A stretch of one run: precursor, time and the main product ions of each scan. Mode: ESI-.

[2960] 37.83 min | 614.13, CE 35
452.04   37
494.26   28
498.06   13
552.03   27
557.89   9
561.51   68
567.78   16
591.57   43
595.79   100
596.66   24

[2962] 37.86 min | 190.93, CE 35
102.78   1
146.92   71
173.06   100

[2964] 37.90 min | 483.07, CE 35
237.08   17
387.18   20
414.98   14
421.38   32
436.86   100
439.99   14
453.07   15
463.24   24
465.84   44
474.16   31

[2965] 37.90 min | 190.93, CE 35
102.77   2
146.92   71
148.98   1
173.01   100
175.14   2

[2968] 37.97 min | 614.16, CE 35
541.32   10
548.89   12
552.52   25
559.56   38
561.01   11
567.91   42
569.21   34
593.42   18
595.86   100
597.29   37

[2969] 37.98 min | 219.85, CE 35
174.22   3
175.40   9
192.17   2
201.22   100
201.89   87
204.26   8
204.86   13
220.04   4

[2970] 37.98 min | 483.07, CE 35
393.27   25
398.09   26
407.10   28
436.93   90
439.12   35
462.89   36
465.14   100
468.82   40
473.36   38
474.79   48

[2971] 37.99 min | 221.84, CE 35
151.24   2
175.81   1
177.06   5
177.92   26
185.79   6
193.98   4
203.75   100
221.96   8

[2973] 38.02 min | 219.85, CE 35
155.01   2
172.87   6
174.97   3
183.79   2
184.78   2
191.19   3
201.13   100
201.91   80
203.06   5
219.72   4

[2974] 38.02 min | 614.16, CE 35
436.96   14
542.24   25
568.11   78
568.89   62
569.73   30
571.13   31
595.69   29
596.94   19
604.69   100
605.40   86

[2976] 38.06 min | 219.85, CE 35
127.04   2
148.07   4
173.92   2
175.03   6
183.78   5
201.24   100
202.01   64
203.04   2
219.92   13

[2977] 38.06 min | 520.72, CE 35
382.97   12
416.67   7
424.35   6
452.72   5
474.04   17
475.11   10
476.85   29
502.91   57
511.98   100

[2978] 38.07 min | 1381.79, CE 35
1345.38   100

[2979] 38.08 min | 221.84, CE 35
176.01   3
177.34   14
178.07   2
179.06   2
184.01   2
185.95   2
193.13   2
203.78   100
204.95   4
221.85   24

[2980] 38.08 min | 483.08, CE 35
398.06   35
414.88   65
436.64   92
437.36   28
459.50   40
464.95   100
465.99   72
474.22   36
474.85   18
482.80   50

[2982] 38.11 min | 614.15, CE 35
371.28   26
509.28   31
551.83   72
566.99   14
568.24   27
569.11   27
570.01   38
595.73   100
596.86   76
605.34   62

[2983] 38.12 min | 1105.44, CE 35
1086.21   100
1086.92   75

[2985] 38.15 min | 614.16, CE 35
480.77   36
568.11   95
568.99   50
570.99   46
592.35   34
595.34   35
596.00   82
597.00   44
604.94   57
613.83   100

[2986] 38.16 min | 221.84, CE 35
114.81   2
164.93   2
176.95   4
177.97   19
185.96   3
202.26   6
203.71   100
222.06   2

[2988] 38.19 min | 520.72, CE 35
235.07   53
365.27   20
432.27   19
436.98   17
451.40   100
458.98   16
474.11   33
482.31   21
501.88   20
520.88   15

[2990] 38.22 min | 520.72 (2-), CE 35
420.35   48
424.45   38
457.42   98
474.58   62
484.30   53
503.27   100
511.50   45
513.35   33
540.15   47
559.06   84

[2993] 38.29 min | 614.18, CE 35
324.87   12
432.26   14
467.63   23
551.72   38
563.64   38
567.84   21
579.95   18
591.58   14
596.01   100
605.36   20

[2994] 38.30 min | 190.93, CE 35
102.70   2
146.91   82
173.08   100

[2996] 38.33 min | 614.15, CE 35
454.05   32
495.86   22
506.73   42
523.94   35
551.48   16
558.59   22
568.54   100
570.93   31
586.66   17
596.09   58

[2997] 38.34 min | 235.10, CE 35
118.74   2
173.11   3
188.85   2
191.18   6
199.03   1
207.06   3
217.15   100

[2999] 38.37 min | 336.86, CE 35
146.96   8
190.94   100
262.73   12
277.16   3
291.05   24
292.81   63
293.45   8
300.97   3
318.69   4
319.30   3

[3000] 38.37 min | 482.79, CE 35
166.98   28
336.86   82
348.67   31
392.99   63
410.21   35
437.01   100
439.02   34
446.58   59
463.97   65
465.26   81

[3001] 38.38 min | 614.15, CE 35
398.26   40
479.16   37
517.82   31
523.84   45
546.18   70
567.88   52
568.78   21
596.00   100
596.67   66
605.38   37

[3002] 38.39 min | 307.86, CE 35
226.06   5
233.23   3
239.15   3
260.02   3
261.16   54
262.12   6
263.89   100
271.83   24
289.18   20
290.11   12

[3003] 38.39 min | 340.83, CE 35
185.07   9
239.34   9
253.29   9
278.87   16
279.48   15
295.08   100
297.15   35
306.01   13
322.46   20
323.12   27

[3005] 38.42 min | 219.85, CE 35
144.98   4
173.04   3
173.85   3
175.13   3
176.15   5
201.13   100
201.94   80
202.98   2
205.12   5
219.92   6

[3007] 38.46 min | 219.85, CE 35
172.86   2
174.02   5
175.90   3
177.05   3
183.76   4
201.12   100
201.96   79
203.05   5
205.01   1
219.89   7

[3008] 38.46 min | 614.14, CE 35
191.43   52
204.00   24
345.55   26
357.83   46
540.88   100
542.18   32
567.79   12
569.71   23
570.70   7
595.03   10

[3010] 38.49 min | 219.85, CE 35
145.10   1
148.13   3
174.07   5
174.92   3
183.75   2
201.21   100
201.94   60
203.36   6
204.96   4
219.78   9

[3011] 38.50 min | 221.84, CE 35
93.66   2
133.05   1
174.90   3
177.10   3
177.85   6
202.16   2
203.80   100
205.28   22
206.80   2
221.87   4

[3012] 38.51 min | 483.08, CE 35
311.09   14
378.96   17
388.68   13
403.19   16
413.97   19
436.93   100
439.01   27
452.34   23
465.09   36
474.54   18

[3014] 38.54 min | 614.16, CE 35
449.89   22
550.79   27
567.85   100
570.95   33
578.24   47
586.88   20
590.67   38
596.08   95
604.49   32
612.50   18

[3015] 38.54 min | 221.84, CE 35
120.01   6
150.12   6
161.02   3
175.80   19
177.86   20
185.73   4
193.18   2
203.21   47
203.99   100
221.94   14

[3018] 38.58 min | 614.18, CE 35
300.47   36
517.56   42
541.03   28
552.03   20
553.22   43
555.06   39
568.04   68
591.55   21
595.68   100
605.36   22

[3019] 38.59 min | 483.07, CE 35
377.47   21
392.79   24
436.76   53
437.78   20
440.13   19
447.04   40
460.00   76
464.87   100
465.92   21
473.97   70

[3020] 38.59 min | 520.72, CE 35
172.75   8
424.79   12
428.31   30
438.17   37
447.88   14
474.91   41
502.28   100
503.02   25
503.81   6
505.65   33

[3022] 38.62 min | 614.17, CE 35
393.68   41
523.67   91
550.97   34
568.15   56
569.75   40
574.85   34
575.96   72
579.29   100
597.00   53
605.38   84

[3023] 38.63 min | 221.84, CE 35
148.17   3
176.09   5
177.77   28
201.18   4
203.18   31
203.92   100
205.01   2
222.04   11

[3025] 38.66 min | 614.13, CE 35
360.89   37
457.48   19
472.64   81
502.03   54
530.02   15
567.89   100
568.76   58
597.50   20
602.80   48
604.69   89

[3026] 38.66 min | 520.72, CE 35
283.36   62
363.37   100
435.91   44
452.01   43
474.28   83
476.61   58
501.14   49
501.98   73
502.94   38
505.71   42

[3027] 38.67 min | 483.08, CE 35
153.96   18
373.59   15
433.09   12
436.43   10
440.07   25
445.34   10
446.35   12
464.91   100
465.88   19
473.48   59

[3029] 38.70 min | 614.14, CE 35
306.15   21
517.91   18
540.70   27
544.44   55
546.19   65
567.82   100
570.47   32
579.83   17
599.23   32
605.81   17

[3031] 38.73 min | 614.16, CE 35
249.12   68
461.87   23
508.09   19
528.99   44
549.40   23
556.22   19
568.09   71
570.53   47
591.08   40
596.02   100

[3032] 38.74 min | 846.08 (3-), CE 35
710.19   46
745.98   45
758.15   26
773.48   75
788.69   27
799.49   100
801.65   89
811.41   45
845.79   22
882.58   41

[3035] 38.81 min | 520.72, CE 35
316.17   37
345.18   50
453.05   32
457.37   39
458.64   39
475.09   50
501.99   100
502.93   92
511.18   82
520.87   46

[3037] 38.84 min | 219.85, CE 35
159.98   1
174.16   3
175.03   7
176.01   6
192.17   4
201.18   64
201.96   100
204.99   3
211.12   2
219.72   7

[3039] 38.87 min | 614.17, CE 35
518.13   72
524.89   28
546.06   52
558.67   19
568.14   100
577.61   54
578.71   81
595.98   14
596.64   63
604.62   73

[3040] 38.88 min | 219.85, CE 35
145.08   3
145.92   3
172.77   3
176.06   5
186.95   2
201.23   100
202.02   56
203.08   2
204.90   5
219.66   6

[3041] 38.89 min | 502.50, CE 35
293.47   37
414.00   44
427.73   31
446.52   84
456.96   79
458.09   35
473.37   32
483.80   100
492.87   33
493.92   36

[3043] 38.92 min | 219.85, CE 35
175.17   9
176.00   3
183.97   4
185.07   5
201.08   100
201.96   78
203.04   4
204.09   8
204.91   4
220.07   5

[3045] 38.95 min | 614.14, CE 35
511.66   21
521.80   46
546.85   48
550.90   20
567.76   100
577.35   31
578.09   28
595.87   86
597.06   22
604.81   58

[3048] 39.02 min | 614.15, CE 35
382.32   36
455.46   50
567.88   100
569.28   65
577.94   18
596.08   73
596.81   79
605.93   12
613.85   15
614.54   59

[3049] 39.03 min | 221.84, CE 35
175.82   3
177.18   27
177.99   15
183.80   3
185.62   6
203.21   38
203.84   100
206.03   2
206.99   18
222.06   6

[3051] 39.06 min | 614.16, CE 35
515.72   24
545.98   76
550.28   14
554.55   18
568.01   100
569.26   19
569.88   15
572.53   21
590.91   18
599.11   31

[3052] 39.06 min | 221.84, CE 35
146.17   2
175.96   10
178.06   6
200.07   3
202.95   18
203.87   100
221.91   7

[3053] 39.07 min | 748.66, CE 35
415.19   47
626.33   40
661.88   27
676.21   68
684.02   69
711.91   50
717.65   80
722.56   100
730.74   67
739.49   60

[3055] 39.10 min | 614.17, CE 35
208.07   14
517.69   30
526.07   15
560.93   25
568.08   15
570.20   25
578.05   36
595.98   18
597.14   27
614.37   100

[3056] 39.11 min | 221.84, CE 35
120.07   2
175.34   6
176.00   3
177.07   5
177.92   25
185.90   4
192.93   6
195.06   3
203.74   100
205.05   5

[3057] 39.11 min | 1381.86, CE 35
1382.24   100

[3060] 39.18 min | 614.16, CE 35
336.28   28
542.10   20
556.57   58
567.74   95
596.31   100
604.83   34

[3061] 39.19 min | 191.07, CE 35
146.94   30
173.07   100
175.10   1

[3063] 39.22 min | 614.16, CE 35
357.05   16
497.84   15
511.94   9
524.07   22
539.85   26
544.81   25
560.86   57
595.21   47
596.26   100
604.42   43

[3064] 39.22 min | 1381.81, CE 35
1358.69   100

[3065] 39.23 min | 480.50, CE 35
384.00   30
387.24   29
406.89   22
433.60   26
434.26   100
435.95   38
443.09   18
462.03   92
471.49   56
480.77   18

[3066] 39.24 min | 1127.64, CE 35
1097.22   22
1118.25   100

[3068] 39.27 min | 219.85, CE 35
127.24   4
173.01   3
175.51   1
191.08   2
191.88   2
201.20   100
202.02   56
203.24   3
204.76   5
219.84   5

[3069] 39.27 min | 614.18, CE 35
375.74   29
421.98   46
529.95   56
556.57   51
567.39   92
568.16   26
590.36   100
596.04   73
596.66   45
611.73   67

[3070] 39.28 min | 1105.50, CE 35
601.49   8
644.03   17
928.67   31
973.57   10
1025.47   100
1061.83   21
1066.28   13
1086.08   62
1086.83   29

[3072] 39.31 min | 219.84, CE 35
174.80   3
175.85   5
181.90   2
183.79   3
192.51   2
201.11   100
202.02   71
203.17   3
204.79   4
219.83   8

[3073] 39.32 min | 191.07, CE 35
111.05   1
146.94   29
173.04   100
175.29   1

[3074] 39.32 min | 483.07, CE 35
387.18   9
422.17   7
427.11   32
436.37   31
437.20   100
440.04   21
451.75   16
460.66   25
464.89   12
465.94   11

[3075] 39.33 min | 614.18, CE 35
264.95   52
517.95   41
523.97   46
546.65   48
567.91   87
569.57   100
570.47   47
577.79   45
591.94   90
613.90   39

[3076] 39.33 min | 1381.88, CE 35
1277.74   55
1362.20   100

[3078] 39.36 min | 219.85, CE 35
139.15   1
174.96   3
175.94   5
186.07   1
188.69   2
201.11   100
201.95   80
203.17   4
205.25   2
219.91   6

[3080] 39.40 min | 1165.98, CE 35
906.10   19
1006.04   100
1121.12   23
1124.53   6
1144.67   17
1145.89   9
1166.31   31

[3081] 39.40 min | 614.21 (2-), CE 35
524.13   51
535.53   64
540.99   32
568.15   56
569.00   100
573.61   37
595.75   60
604.37   54
605.09   39
613.85   70

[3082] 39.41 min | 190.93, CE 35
146.93   40
173.00   100

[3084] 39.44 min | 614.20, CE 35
478.20   72
528.34   52
545.92   39
546.81   56
567.06   32
568.03   51
570.20   72
578.18   100
595.96   71
604.85   33

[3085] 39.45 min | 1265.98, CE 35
1006.12   19
1106.07   100
1165.41   19
1250.48   48
1258.49   8

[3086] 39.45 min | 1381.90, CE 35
1181.29   63
1327.77   100

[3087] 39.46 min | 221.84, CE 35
177.88   4
194.03   3
201.93   3
203.05   35
203.90   100
204.84   8
222.02   12

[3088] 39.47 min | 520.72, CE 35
288.40   21
311.20   15
413.08   16
424.14   16
475.05   24
476.96   25
477.91   26
488.40   35
502.54   100
503.47   82

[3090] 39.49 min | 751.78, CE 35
402.44   76
473.03   39
589.10   18
661.19   20
661.86   85
707.80   31
712.54   43
733.64   100
742.73   95

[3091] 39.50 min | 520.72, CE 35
219.07   48
409.40   42
432.33   69
452.89   50
459.15   43
474.32   100
475.11   53
485.31   44
497.34   83
503.20   88

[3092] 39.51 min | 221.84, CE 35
176.23   3
177.02   5
178.04   11
178.82   5
186.01   3
193.11   2
202.46   4
203.79   100
204.90   3
206.15   2

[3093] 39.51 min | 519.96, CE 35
388.01   13
424.12   26
447.88   13
473.61   84
475.68   100
482.08   81
484.07   72
491.36   45
501.75   36
519.72   24

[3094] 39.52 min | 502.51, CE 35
313.47   22
427.14   50
440.61   49
455.89   61
457.04   100
464.38   65
465.97   46
470.15   51
483.96   48
484.77   20

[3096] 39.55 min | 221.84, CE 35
151.88   4
177.38   14
178.06   19
203.76   100
204.77   3
222.00   26

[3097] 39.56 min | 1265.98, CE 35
1106.14   100
1222.58   19
1245.41   13
1247.60   21

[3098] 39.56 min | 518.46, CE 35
240.05   21
342.42   67
380.14   44
393.97   27
422.15   30
451.20   15
471.91   69
473.98   58
499.98   70
500.94   100

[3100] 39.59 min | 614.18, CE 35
528.60   29
530.12   16
567.07   20
568.03   42
577.08   33
590.50   100
592.59   70
593.23   93
595.92   45
596.68   19

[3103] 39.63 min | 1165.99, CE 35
906.36   11
959.87   3
1005.97   100
1062.73   3
1148.43   3

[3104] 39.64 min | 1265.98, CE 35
824.24   29
1105.94   100
1246.11   42
1265.60   24

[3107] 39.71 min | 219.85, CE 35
148.06   2
172.92   2
175.10   6
192.06   2
201.07   100
201.99   79
203.37   3
204.11   3
205.06   3
219.82   6

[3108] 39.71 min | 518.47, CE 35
366.47   37
388.95   56
390.05   46
450.11   53
471.99   50
472.85   100
474.98   36
480.23   34
500.13   38
503.28   63

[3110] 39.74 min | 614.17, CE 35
270.21   17
546.05   79
567.63   54
568.38   22
576.12   22
594.57   34
595.94   100
596.87   16
598.89   36
606.77   21

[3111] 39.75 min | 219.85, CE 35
82.99   1
145.66   4
173.16   1
175.14   11
176.08   3
201.15   100
201.96   55
203.26   1
204.39   2

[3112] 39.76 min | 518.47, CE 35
369.25   24
388.17   36
444.22   43
446.09   51
456.56   56
471.90   86
472.91   100
475.02   78
499.71   41
518.80   49

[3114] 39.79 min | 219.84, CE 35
129.66   2
174.00   5
175.12   2
183.82   2
192.03   2
201.14   100
201.96   85
203.12   5
205.13   5
219.91   14

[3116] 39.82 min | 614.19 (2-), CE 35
403.16   49
493.04   58
530.81   38
567.76   100
568.40   76
570.77   49
590.90   27
596.02   50
604.67   41
605.82   54

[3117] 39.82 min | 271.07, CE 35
110.99   2
197.02   4
209.18   2
225.02   100
226.87   3
228.95   3
240.93   2
243.47   6
252.57   8
253.24   24

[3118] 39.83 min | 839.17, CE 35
599.35   18
771.13   100
774.54   9
781.51   39
792.77   21
795.60   21
800.03   78
819.78   57
821.65   19
831.14   21

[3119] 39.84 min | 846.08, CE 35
662.30   24
700.56   40
799.75   14
801.50   41
824.42   100
828.58   95

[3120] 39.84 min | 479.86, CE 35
258.90   41
383.85   50
392.42   20
433.47   100
434.29   41
444.02   20
451.87   27
462.06   59
462.95   20
471.04   30

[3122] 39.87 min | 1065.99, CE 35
875.59   15
906.11   100
983.16   26
1024.60   13
1035.29   9

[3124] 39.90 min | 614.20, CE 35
386.16   24
517.70   31
541.01   22
567.72   56
569.35   35
574.01   27
577.45   38
595.87   100
596.67   46
605.12   6

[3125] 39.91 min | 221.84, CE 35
108.94   2
149.15   3
175.88   3
177.04   7
178.08   15
185.88   1
203.90   100
205.13   2
206.79   2
222.01   6

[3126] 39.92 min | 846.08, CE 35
743.29   100
770.50   90
782.34   18
798.79   28
799.75   86
802.74   65
812.85   7
844.38   19
846.09   44

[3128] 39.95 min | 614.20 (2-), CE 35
311.91   24
551.92   38
557.23   100
567.99   48
568.92   52
569.79   23
570.99   29
583.21   39
596.91   59
599.80   59

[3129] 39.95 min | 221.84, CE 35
177.09   6
177.97   10
185.87   5
191.89   3
203.84   100
204.92   2
221.93   8

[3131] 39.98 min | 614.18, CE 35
532.13   19
546.78   53
551.17   22
567.84   78
571.23   24
581.73   21
591.27   32
595.58   95
596.89   100
598.81   38

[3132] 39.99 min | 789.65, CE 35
681.62   7
743.37   13
755.00   18
771.31   100

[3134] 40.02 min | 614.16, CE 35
410.09   45
517.93   31
547.32   38
569.70   94
590.22   47
596.03   61
599.73   58
604.57   53
605.83   100
613.97   79

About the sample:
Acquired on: LTQ-FT (Thermo Fisher Scientific)
This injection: blank or medium control
Study: LC-MS analysis of parsley
